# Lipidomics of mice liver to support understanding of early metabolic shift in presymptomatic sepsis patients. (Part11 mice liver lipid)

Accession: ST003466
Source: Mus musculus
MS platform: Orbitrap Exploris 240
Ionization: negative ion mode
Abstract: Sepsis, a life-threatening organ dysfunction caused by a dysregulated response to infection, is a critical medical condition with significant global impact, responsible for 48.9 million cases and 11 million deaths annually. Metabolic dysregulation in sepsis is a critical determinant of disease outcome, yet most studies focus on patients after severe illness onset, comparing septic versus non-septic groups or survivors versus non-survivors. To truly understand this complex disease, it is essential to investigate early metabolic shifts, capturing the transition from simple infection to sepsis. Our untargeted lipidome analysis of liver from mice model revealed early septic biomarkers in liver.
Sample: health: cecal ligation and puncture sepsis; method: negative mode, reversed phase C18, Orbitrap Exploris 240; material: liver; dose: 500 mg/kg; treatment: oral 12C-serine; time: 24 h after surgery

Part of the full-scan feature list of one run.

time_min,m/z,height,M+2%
20.98,707.844,9.9e4,-
20.98,1044.751,9.2e4,-
20.98,420.899,9.1e4,-
20.98,379.931,8.3e4,-
20.98,788.777,7.7e4,-
20.98,216.937,7.3e4,-
20.98,454.927,7.0e4,-
20.98,284.924,7.0e4,-
20.99,850.818,3.6e5,40
20.99,996.821,2.8e5,-
20.99,918.805,2.6e5,46
20.99,986.793,2.1e5,-
20.99,575.863,1.7e5,-
20.99,643.850,1.6e5,-
20.99,507.875,1.6e5,-
20.99,203.074,1.5e5,-
20.99,352.912,1.4e5,-
20.99,624.861,1.3e5,-
20.99,779.824,1.3e5,-
20.99,775.831,1.2e5,-
20.99,828.823,1.2e5,-
20.99,760.836,1.1e5,-
20.99,762.836,1.1e5,-
20.99,825.820,1.1e5,-
20.99,1190.753,1.0e5,-
20.99,556.874,1.0e5,-
20.99,692.849,1.0e5,-
20.99,893.804,9.3e4,-
20.99,557.833,9.1e4,-
20.99,800.803,8.9e4,-
20.99,924.755,7.9e4,-
20.99,354.908,7.8e4,-
20.99,976.762,7.7e4,-
20.99,311.944,6.9e4,-
20.99,935.793,6.8e4,-
21.00,928.835,3.9e5,-
21.00,371.901,2.6e5,-
21.00,439.888,2.4e5,-
21.00,906.839,2.1e5,-
21.00,400.909,2.0e5,-
21.00,809.847,1.6e5,-
21.00,1132.798,1.5e5,-
21.00,974.827,1.5e5,-
21.00,824.809,1.2e5,-
21.00,847.811,1.1e5,-
21.00,402.885,1.1e5,-
21.00,988.790,1.0e5,-
21.00,347.003,9.4e4,-
21.00,227.494,8.6e4,-
21.00,773.807,8.3e4,-
21.00,896.809,8.0e4,-
21.00,732.817,7.2e4,-
21.00,552.860,7.1e4,-
21.02,876.821,4.1e5,-
21.02,770.865,3.5e5,22
21.02,343.995,3.0e5,-
21.02,838.853,2.9e5,-
21.02,922.816,2.7e5,-
21.02,944.809,2.1e5,-
21.02,990.803,2.0e5,-
21.02,662.830,1.8e5,-
21.02,756.821,1.6e5,-
21.02,1064.809,1.6e5,-
21.02,620.845,1.6e5,-
21.02,711.837,1.5e5,-
21.02,1122.767,1.3e5,-
21.02,1126.776,1.3e5,-
21.02,960.783,1.3e5,-
21.02,984.785,1.3e5,-
21.02,1006.779,1.2e5,-
21.02,264.934,1.1e5,-
21.02,980.778,1.1e5,-
21.02,1054.781,1.0e5,-
21.02,892.797,9.8e4,-
21.02,742.849,9.2e4,-
21.02,832.835,8.9e4,-
21.02,940.793,8.8e4,-
21.02,795.798,8.0e4,-
21.02,936.784,7.9e4,-
21.02,328.904,7.6e4,-
21.02,886.779,7.6e4,-
21.02,810.837,7.0e4,-
21.02,1022.753,6.6e4,-
21.02,915.797,6.5e4,-
21.03,702.877,3.9e5,23
21.03,854.829,3.6e5,-
21.03,798.809,2.7e5,-
21.03,503.881,2.3e5,-
21.03,730.821,2.3e5,-
21.03,934.785,2.2e5,-
21.03,802.816,2.1e5,32
21.03,1002.772,1.9e5,-
21.03,332.922,1.9e5,-
21.03,938.791,1.9e5,-
21.03,1012.797,1.8e5,-
21.03,1058.792,1.7e5,-
21.03,1080.783,1.5e5,-
21.03,688.833,1.4e5,-
21.03,1028.769,1.2e5,-
21.03,912.790,1.2e5,-
21.03,1138.748,1.2e5,-
21.03,396.891,1.1e5,-
21.03,1018.749,1.0e5,-
21.03,1052.774,9.2e4,-
21.03,1200.713,8.8e4,-
21.03,909.781,7.9e4,-
21.03,532.866,7.7e4,-
21.03,475.886,7.5e4,-
21.04,734.828,2.6e5,-
21.04,866.799,2.4e5,-
21.04,666.841,1.9e5,-
21.04,870.803,1.8e5,-
21.04,776.814,1.5e5,-
21.04,844.804,1.4e5,-
21.04,950.761,1.3e5,-
21.04,1070.760,1.2e5,-
21.04,712.837,1.2e5,-
21.04,530.867,1.1e5,-
21.04,696.860,1.1e5,-
21.04,1096.756,1.0e5,-
21.04,954.765,9.4e4,-
21.04,636.889,9.1e4,-
21.04,1180.720,8.6e4,-
21.04,1206.734,8.5e4,-
21.04,863.786,8.0e4,-
21.04,614.896,7.3e4,-
21.04,544.908,6.6e4,-
21.05,458.880,2.5e5,-
21.05,594.855,2.4e5,-
21.05,390.892,2.0e5,-
21.05,598.854,1.8e5,-
21.05,928.773,1.5e5,-
21.05,628.873,1.2e5,-
21.05,996.759,1.2e5,-
21.05,640.843,1.1e5,-
21.05,1048.767,1.1e5,-
21.05,882.775,1.1e5,-
21.05,900.821,1.0e5,-
21.05,848.813,1.0e5,-
21.05,746.801,8.8e4,-
21.05,916.799,8.0e4,-
21.05,1154.725,7.7e4,-
21.06,310.931,3.7e5,-
21.06,254.917,3.3e5,-
21.06,526.867,2.4e5,-
21.06,662.841,1.9e5,-
21.06,724.811,1.6e5,-
21.06,588.837,1.6e5,-
21.06,560.886,1.5e5,-
21.06,860.786,1.4e5,-
21.06,764.847,1.4e5,-
21.06,780.825,1.3e5,-
21.06,814.787,1.2e5,-
21.06,1064.744,1.1e5,-
21.06,708.829,1.1e5,-
21.06,944.747,9.4e4,-
21.06,542.840,8.7e4,-
21.06,758.830,7.3e4,-
21.06,736.828,6.7e4,-
21.07,322.904,2.7e5,-
21.07,656.825,1.6e5,-
21.07,876.760,1.1e5,-
21.08,217.866,3.0e5,-
21.08,488.828,2.2e5,-
21.08,227.894,2.1e5,-
21.08,792.797,1.3e5,-
21.08,556.816,1.3e5,-
21.08,624.803,1.3e5,-
21.08,233.930,1.0e5,-
21.08,572.855,9.7e4,-
21.08,410.812,8.6e4,-
21.08,212.911,8.0e4,-
21.08,610.827,7.4e4,-
21.09,504.870,9.2e4,-
21.09,1070.700,6.6e4,-
21.09,436.883,6.5e4,-
21.11,740.785,7.0e4,-
21.11,328.861,6.5e4,-
21.12,520.850,1.3e5,-
21.12,200.859,1.2e5,-
21.12,718.794,7.1e4,-
21.13,492.898,1.2e5,-
21.13,384.874,1.2e5,-
21.13,260.873,7.4e4,-
21.15,452.862,1.2e5,-
21.15,232.922,6.9e4,-
21.16,576.863,1.3e5,-
21.16,424.911,1.3e5,-
21.16,644.850,1.1e5,-
21.19,352.853,2.2e5,-
21.19,227.894,2.0e5,-
21.19,420.841,1.2e5,-
21.20,650.808,8.6e4,-
21.21,582.820,8.8e4,-
21.21,566.841,7.6e4,-
21.23,227.796,7.8e4,-
21.24,217.866,3.0e5,-
21.24,227.894,2.5e5,-
21.24,241.946,2.3e5,-
21.24,229.921,2.2e5,-
